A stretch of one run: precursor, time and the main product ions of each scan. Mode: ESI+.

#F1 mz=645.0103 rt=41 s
195.0729 65
204.0032 62
327.0883 58
377.1920 52
379.0729 48
385.0207 71
417.1082 52
476.9878 48
495.1925 48
500.9414 48
504.5190 44
542.9165 62
548.7651 56
555.1501 42
585.8177 100
629.3663 35
645.0136 58

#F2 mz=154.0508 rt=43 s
110.0617 8
111.0800 8
113.0310 9
143.0289 10
154.0516 100

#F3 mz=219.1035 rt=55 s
86.0619 13
118.0886 13
130.9920 8
135.1164 9
136.9463 16
142.0917 15
148.9699 12
149.0301 22
172.0991 18
189.9294 11
194.9484 11
209.9487 14
214.9894 16
217.0812 12
217.1070 100
219.1057 49

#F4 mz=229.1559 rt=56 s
74.9544 42
131.9690 40
163.9407 31
169.0050 55
181.9468 100
186.0509 62
186.9563 84
193.1322 51
197.0909 51
202.0168 42
206.9721 40
209.9316 58
211.1074 62
212.1131 42

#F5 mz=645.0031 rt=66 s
217.0486 89
293.8462 66
319.1394 58
338.9073 76
343.2348 74
366.3295 79
400.9859 47
402.0233 53
446.0659 63
472.8988 58
501.6745 55
503.2885 100
530.8867 66
531.8981 82
545.9772 53
551.9528 58
572.9162 58
620.6512 55
635.4484 45

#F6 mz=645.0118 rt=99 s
217.9039 56
229.0725 28
246.9244 31
287.0545 42
406.9310 27
451.0379 33
476.0699 25
503.0017 47
520.9675 38
524.0115 25
548.7352 44
550.8362 34
578.9481 59
581.9472 33
598.9690 52
616.9148 30
623.4117 31
629.0073 25
645.0153 100

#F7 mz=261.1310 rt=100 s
84.0459 19
121.0676 9
169.0846 7
183.1526 7
232.0330 11
232.9448 8
236.9497 5
261.1342 100

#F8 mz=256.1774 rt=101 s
89.0618 17
110.0597 7
133.0855 23
135.0079 9
151.0967 21
159.0779 8
161.0103 4
176.9398 9
177.1208 8
195.1247 14
199.0962 6
213.0062 6
239.1480 100
240.1566 26

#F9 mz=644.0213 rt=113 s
247.9887 51
288.8634 26
310.9394 31
314.8171 44
353.9468 46
411.8058 28
443.0067 54
443.0827 34
449.0413 25
456.9358 26
460.9587 41
461.9357 35
478.0696 25
486.9016 37
495.0883 24
510.1668 47
517.9968 50
567.9943 34
582.2640 28
603.0305 37
624.0208 50
641.4929 100

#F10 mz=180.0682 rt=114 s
77.0397 11
95.9724 4
105.0346 100
121.0577 5
128.9906 4
136.0750 5
137.9652 3
158.9664 4
177.0584 5
180.0665 30

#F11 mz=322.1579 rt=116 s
112.9626 18
136.0757 56
138.0559 13
164.0714 63
181.1012 12
182.0816 25
197.9681 11
208.9358 18
211.0869 14
215.1383 15
232.0968 15
236.9221 15
250.9687 14
254.0318 12
277.1011 13
283.2690 16
289.2428 12
291.0629 12
298.1600 13
303.1393 100
304.1451 26
305.1494 13

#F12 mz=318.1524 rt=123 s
87.0452 42
113.0584 4
113.1251 5
124.0409 4
142.0867 5
147.1197 7
161.9729 9
175.0940 12
192.1184 6
230.9917 4
232.9238 6
237.1106 5
251.0853 5
263.0688 8
263.1500 20
264.1494 10
299.2177 7
303.1381 11
318.1555 100

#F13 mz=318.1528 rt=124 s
84.9589 3
87.0436 11
116.0690 3
131.0723 7
147.0637 3
175.0949 14
177.1047 3
201.1108 3
219.0480 4
221.0674 5
224.1579 4
230.8789 3
237.0123 3
239.0952 4
255.2417 4
263.1512 15
275.1192 5
297.0019 4
299.2650 6
316.1687 6
316.2115 6
318.1513 100

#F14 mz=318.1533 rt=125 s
87.0332 7
102.0579 4
116.0020 7
117.0685 7
130.0735 7
135.1746 10
175.1005 10
182.9303 5
199.0355 11
206.9620 10
216.1202 4
248.9850 4
254.0855 5
263.1554 14
264.1485 7
297.2632 6
318.1548 100

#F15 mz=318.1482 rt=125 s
87.0435 66
185.0398 59
189.0728 50
220.9005 59
231.0695 66
257.0452 66
259.0875 66
262.0631 39
275.1118 77
277.0889 86
303.1396 100
311.9491 45
314.8752 39

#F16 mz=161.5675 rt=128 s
117.0660 9
118.9629 8
119.0023 8
122.0384 16
126.0454 13
135.0519 8
139.0538 100
139.9824 17
142.9995 11
143.0853 8
145.0203 7
148.0588 26
149.0102 7
159.8572 16

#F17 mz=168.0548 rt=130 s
84.9585 17
100.9904 5
102.9696 11
109.0664 6
119.0028 4
126.0447 8
130.9665 6
133.0202 7
135.0480 14
138.9748 4
139.0561 7
143.9971 4
144.1170 12
146.0437 8
148.0579 28
150.0504 4
155.0450 10
162.0033 10
168.0554 100

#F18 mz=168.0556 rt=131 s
84.9610 11
100.9908 4
102.9693 4
111.0920 4
117.0409 11
125.9880 14
126.9440 5
135.0532 7
139.0408 5
139.9804 4
143.9968 3
148.0538 9
149.0211 3
151.0262 6
162.0044 7
168.0562 100

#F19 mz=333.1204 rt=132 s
130.0509 6
141.0171 7
154.9480 7
204.9319 7
259.0168 7
262.9241 7
270.1052 7
271.9191 8
275.1151 14
296.0505 7
298.9230 5
331.1873 17
333.1163 100

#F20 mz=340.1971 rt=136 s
88.0424 8
89.0597 9
95.0478 6
102.0565 65
129.0599 8
133.0902 17
163.0984 8
164.0718 11
171.1431 9
179.0882 6
182.0854 6
208.1162 7
221.1380 6
243.0886 7
283.0645 11
289.1125 8
296.1665 7
314.8913 7
318.0448 6
322.1760 6
324.9029 9
340.1945 100

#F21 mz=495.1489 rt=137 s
135.0006 10
135.0334 5
222.9476 5
237.1004 4
266.1085 8
325.1732 6
328.1837 6
353.2845 6
377.6607 6
382.8806 5
392.2097 5
393.0352 4
406.8829 4
433.1678 8
443.9630 12
457.9143 4
474.1856 7
488.1604 5
492.8651 6
495.1487 100

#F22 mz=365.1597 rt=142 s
305.1580 11
306.1595 3
363.1626 100

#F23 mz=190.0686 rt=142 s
100.9919 3
128.0596 5
129.1309 6
133.0343 12
144.0244 6
148.0446 5
152.0339 6
155.0485 8
161.0640 9
161.8088 4
161.9092 4
162.0652 9
168.0502 7
190.0704 100

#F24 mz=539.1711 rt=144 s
87.0432 11
90.9764 14
144.9447 16
272.9366 9
285.0991 10
339.2028 12
356.8880 12
371.9653 10
374.9719 10
379.8643 12
401.0390 10
407.0323 11
418.4112 11
419.2171 13
437.2516 10
450.8123 12
457.2583 14
468.8799 9
482.0030 10
499.0127 12
537.1812 9
539.1685 100

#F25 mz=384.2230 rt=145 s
102.0541 41
108.0727 12
109.0961 7
109.9768 11
117.0940 8
121.0234 10
122.0925 9
128.0690 13
128.9925 11
133.0845 18
134.0938 9
146.0771 9
201.1119 8
204.1005 9
241.1243 9
324.9756 8
340.2234 7
364.2042 8
367.1872 8
377.1066 7
380.9776 7
384.2239 100

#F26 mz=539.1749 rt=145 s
89.0662 9
140.0728 7
178.9754 8
194.9911 7
223.1155 11
234.1130 8
239.0429 8
241.9447 9
317.0319 7
325.0791 6
331.1713 7
348.1729 8
368.4431 8
419.1377 7
419.2288 14
437.2405 15
485.2971 6
503.0232 7
509.2272 7
523.2488 22
537.2625 6
539.1720 100

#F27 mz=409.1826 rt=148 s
140.0690 2
159.1983 2
163.0283 3
181.0430 3
187.0036 2
187.1119 2
208.0979 2
227.0565 2
228.9139 2
233.0665 2
251.0966 2
321.1173 3
326.1261 2
335.1956 2
349.1821 2
358.9710 2
373.1962 2
383.9745 2
386.9448 2
403.9632 2
407.1885 18
409.1842 100

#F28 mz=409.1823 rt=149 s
201.9339 2
207.0564 1
239.0419 1
251.0629 1
251.0831 1
263.1586 1
317.3257 1
321.1219 1
347.1719 2
349.1886 9
350.1820 3
382.9385 1
407.1119 2
407.1901 100
409.1844 74

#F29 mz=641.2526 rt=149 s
87.0451 2
89.0606 17
130.0885 1
131.0726 2
133.0865 20
134.0868 1
156.0112 12
177.1120 11
206.9784 1
239.1475 2
271.0324 13
272.0383 3
273.0308 2
283.1736 3
326.9894 2
327.1945 1
363.0137 1
371.0634 1
371.2280 100
372.2315 13
373.2348 4
547.1440 1

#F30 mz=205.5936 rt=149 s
118.9897 4
119.0036 6
131.0818 3
132.0178 6
135.0499 5
139.0512 13
143.0017 4
145.0129 9
148.0599 7
160.9879 3
161.0130 3
161.0663 65
161.1848 3
163.0289 14
181.0382 12
182.0026 7
182.0432 4
182.9986 5
183.0446 6
183.0786 100
189.0447 19
198.9982 4

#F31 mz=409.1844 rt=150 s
349.1840 13
350.1875 4
407.1892 100
409.1859 12

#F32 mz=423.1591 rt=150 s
189.0562 5
228.0460 3
232.0709 4
235.0025 3
245.0517 4
251.0791 12
265.0939 6
283.1305 5
291.0922 3
291.1178 4
297.0241 4
297.1339 4
321.1287 6
345.1733 4
350.1226 4
363.1613 24
365.1510 4
369.9723 8
382.9170 5
421.1079 5
421.1690 79
423.1568 100

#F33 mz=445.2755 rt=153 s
80.9498 10
102.0565 37
119.0873 9
133.0850 14
161.0659 8
169.0941 7
235.0127 9
251.1282 9
290.1408 11
300.9841 9
308.9156 8
321.1959 9
341.1600 12
359.8761 9
399.4594 10
411.2298 10
411.9871 10
428.2013 12
428.2534 100
429.2544 23
429.2878 9
430.2643 8

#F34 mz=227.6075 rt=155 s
126.0431 17
135.0480 8
139.0513 22
145.0201 28
148.0569 18
155.0233 8
160.0572 8
161.0663 70
163.0342 29
174.0751 15
181.0379 36
183.0796 80
187.0226 8
189.0437 16
191.2431 9
196.0852 14
205.0931 100
206.0928 15
207.0529 77
215.0627 7
218.0964 8
225.0614 13

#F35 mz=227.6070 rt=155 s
89.0628 13
100.9931 6
119.0004 5
124.9924 4
126.0441 7
135.0498 5
139.0535 11
145.0183 24
146.8812 5
152.0578 7
160.0630 4
161.0116 4
161.0660 41
163.0291 47
174.0754 10
181.0383 18
183.0781 82
189.0465 14
205.0392 11
205.0917 100
207.0548 62
225.0621 8

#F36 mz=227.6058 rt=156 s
139.0556 8
145.0175 24
148.0590 4
149.0637 3
161.0120 3
161.0665 36
162.0451 4
163.0288 17
177.0439 3
181.0360 10
183.0799 31
185.0698 4
189.0426 12
196.0858 4
205.0919 100
206.0939 3
207.0540 28
208.0564 7
209.0892 4
211.0697 5
225.0679 8
225.8481 5

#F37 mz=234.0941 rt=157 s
145.0175 10
146.0422 14
148.0609 11
152.0627 12
159.0365 8
161.0661 32
163.0293 6
168.1044 7
174.0755 15
183.0781 10
189.0440 9
193.0364 13
195.0513 11
204.0754 10
204.1007 6
205.0960 33
210.0275 7
232.1974 14
234.0945 100

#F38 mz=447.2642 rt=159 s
87.0450 3
89.0606 16
103.0400 29
131.0696 3
133.0867 19
147.0662 5
175.0986 4
177.1134 14
191.0930 8
207.1263 4
221.1375 5
235.1167 10
236.1249 2
265.1661 3
279.1410 4
323.1685 3
383.2256 4
411.2213 4
429.2336 100
430.2367 23
431.2414 6
447.2605 12

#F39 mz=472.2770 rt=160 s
87.0464 6
89.0590 78
90.0663 10
102.0583 13
133.0868 100
151.0978 12
159.1117 6
163.0953 6
177.1109 17
179.1252 7
282.9138 7
327.2021 14
359.0155 8
379.9230 10
439.2498 7
440.9799 10
456.1780 10
457.2375 7
459.1920 7
459.2786 98
466.1972 10
472.2767 42

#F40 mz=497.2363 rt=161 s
136.9866 1
176.1498 1
193.0937 1
197.0991 1
263.1669 1
270.1786 1
271.0763 1
272.0305 1
295.1236 1
328.0450 1
333.0687 1
366.1676 1
373.0072 2
376.1269 1
403.1159 1
412.9940 1
465.8255 1
492.4223 1
494.2741 1
495.2430 12
495.3150 1
497.2366 100

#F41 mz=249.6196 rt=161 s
89.0594 6
114.0039 4
126.0440 9
139.0524 8
143.0022 4
145.0165 19
148.0575 10
161.0661 27
163.0300 29
179.0257 5
181.0403 15
183.0773 18
189.0485 9
196.0855 4
205.0918 16
207.0552 39
215.0619 4
218.0972 7
227.0692 4
227.1053 100
232.9049 4
233.0707 31

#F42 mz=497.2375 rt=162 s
207.0595 1
437.2390 15
438.2360 3
495.0683 1
495.1774 3
495.2412 100
497.2366 46

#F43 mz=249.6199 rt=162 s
89.0609 4
139.0527 10
143.0029 4
145.0207 17
161.0636 25
163.0288 31
181.0395 9
183.0779 33
189.0415 20
196.0900 6
205.0893 25
207.0545 56
209.0453 7
211.0535 4
213.1525 4
225.0632 7
227.1057 100
228.1081 11
231.0570 6
233.0710 23
234.0746 5
247.8697 4

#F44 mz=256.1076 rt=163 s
89.0618 10
114.9723 11
129.1053 9
139.0529 9
148.0508 9
152.0605 11
159.0438 10
159.0832 10
160.0420 10
168.0600 10
172.9080 8
176.0181 7
183.0780 10
197.1154 13
205.0935 10
207.0557 8
227.1136 17
232.8768 8
237.0322 12
247.0100 10
252.0714 14
256.1060 100

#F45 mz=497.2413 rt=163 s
437.2352 12
438.2380 2
495.2411 100
497.2411 10

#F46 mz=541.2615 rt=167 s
87.0434 1
103.0410 1
140.9859 1
175.0831 1
207.0577 1
235.1145 1
239.9226 1
251.0843 1
277.0972 1
348.1501 1
371.7625 1
377.2015 1
392.2277 1
415.2659 1
443.1598 1
479.1238 1
486.9204 1
519.4827 1
523.2645 1
530.6446 1
539.2687 4
541.2628 100

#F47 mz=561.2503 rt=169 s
102.0517 6
151.0378 7
201.0458 4
216.9041 7
219.0985 4
219.1525 6
259.0976 4
271.0539 7
285.0580 8
335.0511 4
341.1634 5
379.0685 4
398.8336 4
482.0502 4
486.2629 4
503.3004 11
536.9333 4
542.0262 5
543.2888 4
546.9703 5
559.2184 5
561.2490 100

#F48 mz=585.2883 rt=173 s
108.0745 1
239.9763 1
332.1847 1
349.1782 1
364.9414 1
432.0959 1
470.1442 1
481.2535 1
525.2911 10
526.2821 2
527.3034 2
536.1824 1
583.2947 100
585.2886 96

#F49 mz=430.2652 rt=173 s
87.0450 100
88.0506 14
89.0627 8
107.0678 3
117.0690 3
126.0459 4
133.0858 6
135.0278 6
215.1314 5
219.1266 8
221.1381 9
263.1548 4
285.1828 4
307.1798 8
343.0677 5
367.3194 4
370.1941 4
411.0653 5
413.2395 54
414.2349 7
424.2740 4
430.2641 41

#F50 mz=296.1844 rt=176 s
80.0564 19
87.0464 6
89.0602 100
90.0636 5
102.0685 15
111.0725 6
118.1614 2
124.0813 16
124.9555 3
133.0872 95
142.0918 4
146.0974 4
155.1011 21
177.0780 3
177.1111 27
221.1011 3
221.1359 4
230.9932 2
243.1456 3
273.9543 2
283.1850 3
294.1182 4

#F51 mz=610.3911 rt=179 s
87.0440 3
89.0602 32
90.0637 2
131.0724 2
133.0868 36
134.0902 3
177.1123 13
178.1159 2
221.1392 5
353.2157 1
547.3329 1
591.3584 45
592.3599 12
593.3605 3
608.3856 100
610.3906 8

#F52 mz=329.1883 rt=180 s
80.0541 11
87.0447 4
89.0602 100
90.0625 7
102.0700 5
107.0684 8
131.0763 5
133.0857 64
134.0884 11
144.0776 52
166.0908 32
173.0766 6
175.0980 4
177.1135 24
178.1152 14
188.1043 19
210.1156 5
221.1398 24
232.1275 7
243.1552 4
289.0703 5
329.1874 10

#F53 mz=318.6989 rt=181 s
80.0545 10
87.0454 4
89.0601 100
90.0646 5
102.0680 24
107.0690 4
111.0750 3
124.0814 22
131.0715 3
133.0868 97
134.0888 4
146.0934 15
155.1003 25
164.1049 6
168.1091 5
175.1008 2
177.1141 38
178.1167 2
199.1266 7
221.1413 7
243.1536 3
265.1671 3

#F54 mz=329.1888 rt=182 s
87.0438 5
89.0601 100
124.0831 7
129.8697 4
131.0743 8
133.0858 49
134.0906 9
144.0764 27
146.0893 4
166.0899 37
167.0780 4
168.1115 4
177.1107 16
179.1188 4
188.1059 18
195.1832 4
217.0240 4
221.1389 7
232.1195 4
304.1061 4
307.8598 4
329.1929 3

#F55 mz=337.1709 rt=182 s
89.0608 34
133.0867 16
144.0777 11
163.0303 4
164.1047 3
166.0891 15
175.0962 4
177.1126 9
188.1051 19
189.0477 5
210.1204 6
232.1307 6
240.1133 4
251.0807 3
277.1002 4
283.1774 3
295.1083 3
315.1583 8
315.6577 5
318.1984 4
329.1854 8
337.1717 100

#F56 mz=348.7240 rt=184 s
80.0554 13
87.0450 7
89.0603 100
102.0677 9
124.0815 17
133.0867 85
134.0907 9
144.0775 6
146.0941 9
155.1000 24
164.1057 7
166.0893 4
175.0964 4
177.1129 56
178.1167 4
199.1252 16
221.1385 21
243.1535 7
265.1643 4
283.1745 4
340.2113 16
340.7109 7

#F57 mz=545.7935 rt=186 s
89.0594 22
109.0033 13
117.0570 19
133.0836 13
178.0916 11
227.0556 15
239.1027 10
275.1376 10
288.1536 16
305.1592 9
348.6526 9
386.1195 10
402.7819 10
430.2493 11
505.2935 10
515.7552 11
525.2920 24
526.2892 51
526.7888 35
537.2782 100
537.7801 57
541.8062 10

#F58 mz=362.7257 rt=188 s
80.0551 15
87.0449 7
89.0600 100
90.0626 6
102.0681 20
111.0741 6
124.0815 19
131.0694 3
133.0868 93
134.0910 4
142.0934 3
146.0949 9
151.0953 3
155.0991 20
164.1025 4
168.1083 2
175.0996 2
177.1124 47
178.1186 3
195.1217 3
199.1270 10
221.1415 11

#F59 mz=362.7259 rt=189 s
80.0549 18
87.0453 5
89.0603 100
90.0673 5
102.0691 12
107.0655 3
111.0746 3
115.0779 3
124.0817 30
131.0701 7
133.0870 98
134.0890 7
146.0929 13
151.0949 3
155.1005 37
168.1072 3
177.1124 60
178.1140 4
199.1251 9
221.1391 11
223.1574 3
362.7309 4

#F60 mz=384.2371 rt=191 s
80.0548 15
87.0457 7
89.0603 87
90.0622 3
102.0675 10
103.0388 3
117.0903 3
124.0812 22
133.0867 100
134.0897 8
146.0949 3
155.0998 25
164.1076 4
168.1072 5
175.0976 3
177.1129 38
178.1152 5
195.1241 3
199.1266 15
221.1384 11
243.1543 2
265.1708 5

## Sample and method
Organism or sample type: Homo sapiens
MS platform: maXis impact HD
Study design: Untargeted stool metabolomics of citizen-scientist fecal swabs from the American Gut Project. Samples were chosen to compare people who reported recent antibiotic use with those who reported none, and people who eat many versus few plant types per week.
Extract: 90% ethanol-water
Method: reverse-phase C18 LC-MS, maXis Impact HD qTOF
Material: stool (fecal swab)
Study: American Gut Phase 1 - Metabolomics
